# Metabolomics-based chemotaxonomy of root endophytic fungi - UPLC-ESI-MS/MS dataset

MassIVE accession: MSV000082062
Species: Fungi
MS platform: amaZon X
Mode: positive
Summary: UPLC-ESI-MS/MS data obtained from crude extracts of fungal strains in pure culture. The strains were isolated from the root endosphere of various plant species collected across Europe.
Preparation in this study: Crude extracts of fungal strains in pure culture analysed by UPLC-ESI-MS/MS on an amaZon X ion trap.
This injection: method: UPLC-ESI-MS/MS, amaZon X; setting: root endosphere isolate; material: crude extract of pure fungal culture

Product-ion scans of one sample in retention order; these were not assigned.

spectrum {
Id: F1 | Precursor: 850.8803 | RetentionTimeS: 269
#m/z  Abund
704.3562  100
705.3105  82
397.0735  34
704.5423  27
396.2246  20
706.4370  19
705.4888  15
705.8007  11
559.2607  7
802.3963  7
463.8343  5
417.2407  5
397.2646  4
733.3350  4
631.3658  4
}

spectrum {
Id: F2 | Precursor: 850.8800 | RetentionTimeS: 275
#m/z  Abund
831.1690  100
801.8107  100
570.0219  98
787.1448  96
706.2875  80
404.8345  63
832.9905  61
813.8669  58
571.0858  56
420.8345  54
804.3029  52
695.5531  51
794.9908  50
645.5856  49
578.1167  47
742.1169  45
650.3040  44
396.0800  42
595.7726  37
612.8345  35
746.7328  33
611.8342  33
706.4771  30
492.8344  29
560.3344  27
486.9906  27
409.9899  26
576.8683  26
}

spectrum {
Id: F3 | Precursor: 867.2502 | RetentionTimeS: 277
#m/z  Abund
722.3504  100
850.4819  53
720.3326  43
412.1520  36
723.3648  31
721.3443  21
413.0800  14
851.5114  13
720.4856  13
849.2126  11
753.0844  11
629.0217  10
749.1472  9
848.3709  9
403.8692  9
721.5748  8
396.0029  8
576.3679  8
720.6251  8
577.2568  8
841.2096  7
865.5568  7
414.0753  6
865.3030  5
722.5280  5
724.3166  5
553.9587  5
775.1716  5
}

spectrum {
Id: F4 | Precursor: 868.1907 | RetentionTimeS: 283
#m/z  Abund
722.3419  100
723.3929  49
414.1164  22
378.1246  18
724.3940  17
851.4543  17
850.3727  15
866.3760  9
576.2445  8
415.0400  7
379.0811  7
396.1858  6
852.4604  6
722.5837  5
395.9535  4
}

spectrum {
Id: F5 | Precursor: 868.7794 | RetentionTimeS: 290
#m/z  Abund
850.4174  100
851.3930  47
850.6075  23
722.3281  18
852.4077  16
723.3314  11
724.2788  10
419.0172  6
415.0844  5
332.9593  5
}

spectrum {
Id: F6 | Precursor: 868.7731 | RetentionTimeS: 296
#m/z  Abund
850.4329  100
851.4435  33
850.6190  18
852.3871  10
723.3910  8
706.3567  7
722.3141  6
396.1097  5
852.5731  5
}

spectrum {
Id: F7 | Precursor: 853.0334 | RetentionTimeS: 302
#m/z  Abund
706.4187  100
707.3987  71
398.1317  26
708.4415  21
399.1558  11
706.5963  8
707.6174  8
}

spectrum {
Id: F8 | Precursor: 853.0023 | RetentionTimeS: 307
#m/z  Abund
706.4116  100
707.4081  88
398.1876  36
708.3862  27
399.1656  13
706.5734  10
709.5186  5
}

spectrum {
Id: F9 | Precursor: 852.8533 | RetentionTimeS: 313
#m/z  Abund
706.4069  100
707.3411  64
398.1982  18
708.3235  16
399.1566  12
707.5445  10
706.5867  10
709.3756  4
}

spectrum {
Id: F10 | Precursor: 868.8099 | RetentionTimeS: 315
#m/z  Abund
707.2960  100
706.4167  92
722.3547  83
398.1200  65
723.3036  57
708.3470  40
724.2729  18
849.2723  17
723.4869  16
789.1160  14
380.0687  14
683.8071  12
823.1786  12
476.9910  11
244.8345  10
725.3037  10
398.9821  10
832.1811  10
838.1277  10
850.0818  10
707.4913  10
497.8345  9
726.9909  9
806.0530  9
414.1779  8
537.6642  8
787.1782  7
486.8967  7
}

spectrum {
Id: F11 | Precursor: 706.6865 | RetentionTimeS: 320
#m/z  Abund
560.2556  100
398.1779  19
562.0840  12
356.9282  11
325.3035  10
662.0876  8
591.9590  7
487.8653  7
658.1472  5
561.3391  5
561.0525  5
613.9282  5
592.2460  5
510.9906  5
528.1155  4
659.9592  4
}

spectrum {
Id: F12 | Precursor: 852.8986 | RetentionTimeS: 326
#m/z  Abund
706.3638  100
707.3870  74
398.1710  27
708.3083  23
399.1332  18
707.5626  8
708.5550  6
382.1783  5
709.2896  4
}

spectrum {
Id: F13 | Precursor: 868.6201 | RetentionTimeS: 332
#m/z  Abund
850.5292  100
837.4039  93
723.2951  40
836.2798  37
851.4950  26
536.7408  26
722.4067  21
852.5463  21
474.8684  20
838.4238  20
720.2555  18
866.4196  18
775.3041  16
815.3969  16
461.0240  13
537.9370  13
364.0219  13
712.5119  13
399.2094  13
851.1241  12
836.5681  11
378.1468  11
624.7405  11
724.3006  11
441.8042  11
794.0848  11
850.9256  11
809.2654  11
}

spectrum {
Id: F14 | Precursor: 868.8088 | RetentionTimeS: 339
#m/z  Abund
377.0787  100
723.3054  77
836.5784  70
849.2522  66
418.0218  63
433.1469  58
466.9167  55
459.0897  51
493.0850  51
850.3729  49
475.8967  48
820.3176  48
563.6469  47
836.2812  45
767.3373  44
413.0948  41
837.3934  41
477.9597  39
852.3736  38
621.1176  34
416.9590  34
852.5280  34
801.3655  34
825.1781  34
315.0840  32
457.0542  31
849.5094  31
415.1470  29
}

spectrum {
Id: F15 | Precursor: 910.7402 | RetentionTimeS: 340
#m/z  Abund
459.0629  100
473.0200  73
861.0079  40
460.1423  36
398.0471  23
891.3459  22
490.9255  22
765.3426  22
748.3901  19
764.3376  17
877.9911  16
856.2730  16
861.2914  16
749.3923  15
862.7147  15
893.3376  14
795.6253  13
474.3512  13
892.1190  13
810.6163  12
489.7101  12
860.4905  12
852.5218  11
628.1156  11
461.1095  10
605.3341  10
473.9837  10
748.1527  10
}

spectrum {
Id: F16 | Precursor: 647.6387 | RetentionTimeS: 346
#m/z  Abund
603.2428  100
629.2678  95
630.2388  30
604.2589  27
557.2136  26
585.2252  23
601.2851  19
619.2875  14
575.2362  12
611.2596  12
558.2104  11
500.1862  9
602.2964  8
586.2284  7
603.4346  7
620.1923  6
605.2810  6
631.2446  6
583.2001  4
576.1525  4
}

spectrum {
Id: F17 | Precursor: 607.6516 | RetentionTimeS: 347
#m/z  Abund
589.2034  100
590.2152  36
476.0836  10
589.4071  9
}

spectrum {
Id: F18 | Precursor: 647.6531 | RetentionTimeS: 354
#m/z  Abund
603.2266  100
629.2454  69
557.2341  30
604.2597  28
630.1977  26
585.2167  17
601.2996  16
619.3019  14
611.2130  10
500.1307  9
558.2136  8
602.2971  8
586.2139  8
631.2524  6
605.2197  6
575.3047  6
576.2697  5
620.2845  4
}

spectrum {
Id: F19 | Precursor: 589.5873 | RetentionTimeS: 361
#m/z  Abund
322.0200  100
392.9830  98
380.9792  37
208.9953  20
293.9874  19
267.9642  19
322.9703  18
393.9167  10
404.8777  8
476.0704  7
268.8930  7
295.8985  5
394.1475  5
309.7721  5
570.8701  5
210.1302  5
295.0795  5
181.0837  5
573.1788  4
571.3032  4
}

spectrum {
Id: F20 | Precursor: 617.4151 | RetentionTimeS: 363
#m/z  Abund
589.2626  100
571.2079  39
590.2888  31
405.0843  29
600.4691  29
363.0457  27
462.9255  26
476.1212  21
600.1467  21
416.2428  20
504.1994  20
600.8674  20
573.1467  20
380.9280  19
391.1157  19
599.3357  19
586.9056  18
348.9723  18
589.4850  18
321.8032  16
599.1138  16
346.9281  16
575.2328  15
572.1478  14
554.8972  14
551.3025  14
556.7432  13
461.1468  13
}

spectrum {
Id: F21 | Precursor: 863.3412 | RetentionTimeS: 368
#m/z  Abund
443.0623  100
444.0078  23
443.2780  13
}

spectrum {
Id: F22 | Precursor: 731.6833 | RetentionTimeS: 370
#m/z  Abund
671.2388  100
672.2295  30
715.3050  22
715.6308  12
509.1213  11
673.2886  10
713.3821  9
617.2494  9
697.3725  9
377.0222  7
362.9639  6
295.0491  6
227.1207  6
675.5182  5
364.9973  5
537.0940  5
473.1780  5
385.0686  5
241.0041  5
243.0064  5
333.0212  5
403.0531  5
351.0987  5
459.1487  4
474.3968  4
505.9601  4
347.0741  4
}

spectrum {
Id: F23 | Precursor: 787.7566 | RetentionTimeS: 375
#m/z  Abund
769.3990  100
385.0482  91
770.4643  41
751.3800  36
348.9944  29
768.4300  28
366.9676  25
752.3690  21
751.0152  21
402.9973  20
355.0985  17
733.4553  16
267.0084  16
331.0473  16
349.9547  15
770.2089  14
704.1475  13
769.6093  13
257.0203  13
256.0939  12
491.1471  12
487.0530  11
292.0530  11
369.1088  11
339.0843  10
611.0983  10
693.2404  10
237.0004  10
}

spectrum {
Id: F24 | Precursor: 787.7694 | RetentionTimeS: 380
#m/z  Abund
769.3672  100
770.4603  54
385.0374  47
751.3981  43
367.0740  28
768.2570  20
369.0634  16
358.8669  14
715.4655  13
290.9546  12
752.5461  12
681.1617  11
240.8618  11
740.2675  10
236.9757  10
739.1786  10
331.1157  10
752.2304  9
370.0674  9
256.8658  9
307.1121  8
597.7101  8
733.3912  8
253.9981  8
697.1384  8
301.8662  8
386.0896  7
754.2717  7
}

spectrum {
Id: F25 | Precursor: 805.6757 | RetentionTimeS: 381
#m/z  Abund
385.0720  100
787.4187  66
787.1157  30
769.4545  30
788.3413  24
402.9989  21
367.0215  20
757.2399  17
386.0829  13
368.8545  13
349.0106  13
788.5291  12
756.9778  11
738.8030  11
385.8974  10
270.9465  10
757.8195  10
354.9497  9
752.4595  9
715.2227  9
751.3059  9
418.9666  9
368.0574  9
786.1732  8
289.1857  8
365.0812  8
789.2792  8
383.0515  8
}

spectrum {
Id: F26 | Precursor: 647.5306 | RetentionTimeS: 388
#m/z  Abund
603.2342  100
629.2076  66
604.2042  38
557.2528  36
630.2430  30
629.3737  29
572.1476  15
601.1410  13
577.2823  12
602.5219  12
603.4193  12
631.1931  11
586.2666  11
628.4079  11
441.0223  10
516.1091  10
611.2346  9
608.8402  9
583.2764  9
605.1536  8
501.1189  8
584.2435  8
585.0105  8
629.8701  8
462.1797  8
612.3097  8
500.0986  8
408.3349  7
}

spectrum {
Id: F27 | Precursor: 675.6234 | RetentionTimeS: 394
#m/z  Abund
631.2489  100
657.2599  85
647.3515  34
658.2411  32
632.2989  32
585.3574  21
657.3953  16
629.2617  14
630.4191  12
633.3006  12
586.2910  10
413.8683  10
544.2188  9
242.0219  9
604.3227  8
615.1708  8
654.8137  8
603.2130  7
614.1535  7
484.9281  7
395.9599  6
586.8654  6
522.1465  6
449.0531  6
233.0215  6
472.1031  6
639.1064  6
659.2141  6
}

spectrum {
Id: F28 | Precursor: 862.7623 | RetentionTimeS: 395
#m/z  Abund
443.0202  100
441.0253  20
442.0417  11
444.0547  11
800.0933  6
815.2740  6
846.2406  5
821.2128  5
738.0569  5
843.2712  5
}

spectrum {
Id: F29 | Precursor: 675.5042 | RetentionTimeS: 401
#m/z  Abund
631.2513  100
657.3058  81
632.2335  31
629.3539  28
658.3990  25
614.3235  15
585.2185  12
639.3347  11
601.1472  10
586.2549  9
613.2492  8
605.3876  7
630.4337  6
587.2717  5
656.1806  5
628.1779  5
425.8969  4
585.5593  4
}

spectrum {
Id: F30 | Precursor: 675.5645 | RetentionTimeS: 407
#m/z  Abund
631.2345  100
657.2956  94
632.2619  45
585.2650  36
613.2385  23
658.2820  20
647.3480  18
603.1956  16
630.3072  12
528.2065  12
629.2361  11
611.2730  10
640.2580  8
529.2372  7
556.2022  6
593.1129  5
639.3314  5
516.3344  5
544.1161  5
586.1539  5
659.3085  5
364.9280  5
535.1467  5
633.2098  5
561.1155  5
250.8919  4
604.2322  4
490.2093  4
}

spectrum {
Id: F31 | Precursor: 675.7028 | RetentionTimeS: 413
#m/z  Abund
631.2437  100
657.3027  45
632.2999  39
658.2606  30
585.2721  16
613.3450  15
629.3001  13
633.2462  7
586.2844  6
603.2322  6
630.2856  6
640.4179  5
500.1295  5
528.1947  5
647.3222  5
529.1961  5
}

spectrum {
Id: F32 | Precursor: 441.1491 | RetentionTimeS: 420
#m/z  Abund
423.0400  100
410.9830  67
395.9598  59
353.0089  52
410.2094  42
353.2104  37
354.0099  34
409.1103  32
395.3667  31
364.0218  25
356.9593  24
371.8341  23
156.9279  18
395.0222  16
423.8965  13
352.0532  12
231.8656  11
354.8968  10
379.9901  10
399.2714  8
428.6779  7
422.0538  7
384.4272  6
411.8689  6
379.0514  5
}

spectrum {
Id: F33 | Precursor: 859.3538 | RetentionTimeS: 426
#m/z  Abund
440.9961  100
774.6157  26
441.2254  21
297.8658  20
424.9619  17
457.0445  17
358.9597  15
809.9918  15
422.8036  15
387.8349  15
529.9591  14
725.2409  14
439.9509  14
426.0539  12
827.8980  12
471.0225  12
748.1467  12
426.9282  11
813.1771  11
718.1157  11
837.8655  10
436.9973  10
846.0848  10
447.0531  10
384.9285  10
811.0537  10
441.9682  9
813.6804  9
}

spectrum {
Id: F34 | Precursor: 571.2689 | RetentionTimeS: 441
#m/z  Abund
555.8857  100
510.8704  35
556.8584  27
538.9098  17
511.8591  12
539.8698  11
540.8284  9
557.0472  6
557.9006  5
}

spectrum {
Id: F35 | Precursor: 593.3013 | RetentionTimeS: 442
#m/z  Abund
560.9232  100
564.8905  90
562.7885  67
561.8812  65
503.8041  47
450.8346  46
542.7881  41
544.9946  41
372.8346  36
284.9282  36
563.7721  31
426.0534  23
577.8680  19
546.7537  19
238.9619  18
547.9272  16
562.9724  15
516.9578  11
575.2086  9
508.9263  9
559.9266  9
566.0214  7
536.1427  6
548.7994  5
}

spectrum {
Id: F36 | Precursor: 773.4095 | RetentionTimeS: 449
#m/z  Abund
755.5002  100
385.1529  52
737.4613  47
755.2142  46
753.4445  45
369.0423  43
367.0483  38
754.4510  32
268.9912  31
708.2095  29
701.5551  29
355.9292  28
462.1042  27
736.2416  24
223.0044  24
756.1880  24
692.0545  23
720.4059  21
367.9298  21
312.9934  20
632.4005  20
388.1216  19
382.9593  19
412.9240  19
586.9908  18
351.0051  17
673.9913  17
562.0844  17
}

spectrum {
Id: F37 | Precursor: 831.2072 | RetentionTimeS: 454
#m/z  Abund
427.0309  100
424.9803  52
443.0835  34
426.0238  28
813.1230  18
427.8708  17
796.2442  17
545.9943  15
428.0903  14
783.3487  14
812.3497  13
471.9281  12
296.0071  11
763.7103  11
597.0842  11
338.1468  10
441.0609  10
430.9297  10
410.3656  10
780.8557  10
376.0531  9
395.7720  8
750.2112  8
566.1467  8
811.8684  8
793.3656  7
722.2719  7
442.0284  7
}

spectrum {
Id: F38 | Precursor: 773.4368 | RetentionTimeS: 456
#m/z  Abund
755.4100  100
754.3932  86
724.1897  83
443.9895  56
403.0222  49
610.2798  43
533.0846  42
339.0027  40
351.0436  39
754.8353  38
719.2404  35
369.8658  33
402.0843  32
457.9279  30
421.0529  30
366.0218  29
753.2409  28
570.9281  28
606.3075  28
254.9909  25
736.4650  24
387.9715  24
289.8967  23
426.0089  23
725.0854  20
689.9904  20
658.1793  19
688.1465  19
}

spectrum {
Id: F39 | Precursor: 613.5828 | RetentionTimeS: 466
#m/z  Abund
596.1716  100
568.1473  76
485.1844  60
486.2281  25
400.0207  24
467.0778  23
468.0443  22
569.1409  21
466.0576  19
567.3042  16
571.1782  16
569.3259  14
569.5291  14
353.9107  14
565.6785  13
341.8030  12
278.8966  11
355.1105  11
381.1072  10
576.2720  10
487.1825  9
597.2455  8
466.2144  8
354.1419  8
467.2392  8
484.1778  7
449.1466  7
469.1158  6
}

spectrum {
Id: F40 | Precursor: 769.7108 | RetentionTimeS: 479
#m/z  Abund
751.4410  100
367.0131  70
752.4870  33
349.0922  24
385.0984  23
383.0375  17
235.0652  10
351.1136  9
733.3613  9
739.3641  9
697.4538  9
367.1327  9
671.2747  9
293.0023  8
261.0161  8
368.0461  8
258.9717  8
355.1160  8
401.0835  7
734.4155  7
365.0425  7
366.0656  7
750.2208  6
352.8041  6
712.5541  6
331.1297  6
477.1476  6
315.0711  6
}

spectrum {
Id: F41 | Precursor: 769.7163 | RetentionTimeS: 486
#m/z  Abund
751.4231  100
367.0567  97
385.0376  47
752.3788  39
349.1232  23
733.4354  19
383.0724  18
368.0805  15
369.0655  12
386.0579  9
241.0905  8
734.5010  8
222.9855  7
365.1109  7
688.2845  7
221.0324  6
351.0913  6
401.0321  5
237.0533  5
671.4231  5
255.1188  5
239.0654  5
219.9957  5
258.9779  5
275.0084  5
384.0572  5
350.1018  5
269.0818  4
}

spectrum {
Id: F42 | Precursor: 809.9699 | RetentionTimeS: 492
#m/z  Abund
425.9662  100
791.3411  60
407.9584  56
390.0969  50
455.9089  48
405.8490  47
425.0715  46
407.1415  38
333.9314  37
761.4741  36
790.1508  35
453.8522  32
448.9900  31
762.4593  30
801.1476  28
423.0103  28
437.8910  24
416.8981  22
424.1152  22
482.9908  22
780.2844  21
454.8642  21
773.2767  20
408.7979  20
791.4321  20
790.3185  20
410.3797  19
409.0916  19
}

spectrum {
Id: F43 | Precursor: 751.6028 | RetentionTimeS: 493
#m/z  Abund
336.0099  100
436.9633  58
733.3710  45
734.4436  38
437.9371  24
337.0212  23
369.0042  21
338.0838  20
238.9218  19
716.2735  18
732.3632  14
721.8625  14
348.9271  12
733.5894  12
367.0618  12
554.1783  11
241.0228  11
383.9575  10
368.1100  10
693.3041  10
448.0851  9
653.4249  9
255.0402  9
733.0133  9
439.0151  9
715.3821  8
383.0378  8
274.9839  8
}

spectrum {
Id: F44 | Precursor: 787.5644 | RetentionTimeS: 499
#m/z  Abund
769.4300  100
385.1417  46
770.4155  36
367.0194  28
769.1213  26
386.0825  23
751.3975  16
733.4529  14
367.9837  13
771.4498  12
348.8539  11
671.2919  11
568.1985  10
752.4302  9
236.8974  9
387.0533  8
469.9350  8
349.0798  8
255.9904  8
770.0646  8
383.9821  8
383.0117  7
403.0366  7
661.6164  7
225.0398  7
458.9165  7
697.8134  6
346.9691  6
}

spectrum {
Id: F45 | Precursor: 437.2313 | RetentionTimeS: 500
#m/z  Abund
302.8585  100
374.8970  56
379.8345  36
168.8654  24
298.1482  18
419.0838  10
303.1667  9
244.9906  8
364.9896  7
}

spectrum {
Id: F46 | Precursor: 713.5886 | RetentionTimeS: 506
#m/z  Abund
695.3674  100
567.2352  82
668.2905  72
585.1998  71
696.3231  65
697.3214  50
586.2300  38
650.2526  38
500.9612  32
669.3251  26
404.9805  22
667.3530  22
651.2661  20
670.3581  18
670.1432  17
568.1628  17
549.1578  16
652.3196  14
669.1024  14
525.1905  13
678.2089  13
566.1721  13
441.9836  12
626.3055  12
550.2886  11
587.2587  10
542.0230  9
679.3166  9
}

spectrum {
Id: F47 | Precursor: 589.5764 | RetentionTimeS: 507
#m/z  Abund
544.1788  100
462.0655  29
461.1452  29
572.1119  25
463.0842  21
443.0032  20
357.0530  20
545.2401  20
433.1466  19
375.1118  19
376.1154  17
185.0223  17
573.2043  16
549.9905  14
572.3424  12
351.0217  11
206.0218  10
515.1478  9
531.1783  9
362.8967  7
260.8236  6
527.1769  4
286.8012  4
}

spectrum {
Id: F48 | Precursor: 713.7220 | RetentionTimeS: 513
#m/z  Abund
569.1437  100
695.2614  89
696.2961  81
697.3784  80
670.3295  49
570.1068  44
585.1766  37
567.2495  29
652.2956  24
698.2856  20
668.2335  17
358.1447  17
456.0588  16
359.0769  16
465.0466  16
650.1904  15
286.0221  15
322.0531  14
356.2601  13
425.9286  13
687.4341  13
670.4592  12
339.0825  12
502.1163  12
677.1160  12
667.2538  12
423.9596  11
551.1460  11
}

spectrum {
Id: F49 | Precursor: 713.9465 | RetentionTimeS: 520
#m/z  Abund
696.3323  100
569.1160  52
695.2574  35
571.1356  32
698.1418  26
668.2787  25
570.1575  22
487.9937  22
697.4220  17
346.0530  17
586.2422  17
676.3970  17
679.3081  16
697.2006  15
527.0787  12
583.2533  12
587.2740  11
407.9601  11
669.2761  11
632.3127  10
390.0195  10
667.4668  10
567.1039  10
456.0844  9
360.8928  9
566.6466  9
567.2851  9
687.4747  8
}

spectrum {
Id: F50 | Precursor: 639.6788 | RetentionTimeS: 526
#m/z  Abund
594.2399  100
622.1975  89
511.1160  77
493.1239  44
623.1963  30
595.3164  26
512.1195  21
596.2033  20
492.0873  16
494.1604  15
552.1688  12
404.9747  12
348.9796  11
513.1859  10
303.8898  9
624.1673  8
349.9147  8
578.1650  8
451.0695  7
495.1735  6
276.8964  6
304.8600  6
331.8745  6
305.9427  5
359.9908  5
611.3118  4
535.1404  4
424.1659  4
}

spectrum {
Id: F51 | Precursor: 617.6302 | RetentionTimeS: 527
#m/z  Abund
600.2084  100
261.0702  49
232.0197  43
386.0482  36
601.1311  34
599.2175  26
471.0943  25
602.2357  23
317.0523  18
282.9810  14
601.3522  14
335.0617  14
213.9777  13
452.9885  12
318.1497  11
358.0049  10
582.1570  9
262.0400  8
320.1187  7
581.1970  7
584.1404  7
387.9974  7
376.9222  6
454.0709  6
433.9910  6
359.9888  6
214.9789  6
370.0471  6
}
